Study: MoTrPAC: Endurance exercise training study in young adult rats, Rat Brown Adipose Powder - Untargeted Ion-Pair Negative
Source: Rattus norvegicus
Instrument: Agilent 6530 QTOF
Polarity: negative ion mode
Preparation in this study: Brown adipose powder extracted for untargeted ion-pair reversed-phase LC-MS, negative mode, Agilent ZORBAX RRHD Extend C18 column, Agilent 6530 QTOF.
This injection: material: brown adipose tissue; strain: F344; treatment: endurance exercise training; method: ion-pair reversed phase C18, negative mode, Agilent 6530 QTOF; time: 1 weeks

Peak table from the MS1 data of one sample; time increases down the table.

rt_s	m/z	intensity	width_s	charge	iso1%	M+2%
413	178.816	2.7e3	4	-	-	-
413	1191.951	2.6e3	5	-	-	-
413	99.041	2.6e3	5	-	-	-
413	862.938	2.5e3	8	-	-	-
414	288.020	1.1e4	5	-	-	-
414	143.023	9.6e3	5	-	-	-
414	942.075	9.5e3	5	1	37	22
414	997.986	9.2e3	5	1	43	62
414	254.037	9.1e3	5	-	-	-
414	1158.016	5.5e3	5	1	43	41
414	1169.972	4.5e3	5	-	-	-
414	177.005	4.3e3	5	-	-	-
414	1159.607	4.1e3	4	2	108	-
414	132.902	3.7e3	5	-	-	-
414	210.055	3.6e3	5	-	-	-
414	409.919	3.5e3	5	-	-	-
414	477.003	3.3e3	5	-	-	-
414	197.025	3.1e3	5	-	-	-
414	1171.972	3.1e3	5	-	-	-
414	842.955	2.9e3	5	-	-	-
414	1131.032	2.8e3	5	-	-	-
414	1181.584	2.7e3	4	-	-	-
414	153.042	2.6e3	5	-	-	-
414	433.888	2.4e3	5	-	-	-
414	920.950	2.4e3	5	-	-	-
415	981.019	9.9e3	9	1	69	21
415	326.940	8.8e3	5	-	-	-
415	979.859	8.7e3	5	-	-	-
415	128.015	8.3e3	5	-	-	-
415	407.934	8.0e3	5	1	26	-
415	159.982	6.3e3	5	-	-	-
415	1077.981	4.9e3	5	1	37	-
415	665.968	4.9e3	5	-	-	-
415	383.918	4.7e3	5	-	-	-
415	228.063	4.4e3	5	-	-	-
415	936.049	4.3e3	5	1	54	-
415	343.975	4.1e3	5	-	-	-
415	740.922	4.0e3	5	-	-	-
415	403.942	4.0e3	5	-	-	-
415	830.998	3.7e3	5	-	-	-
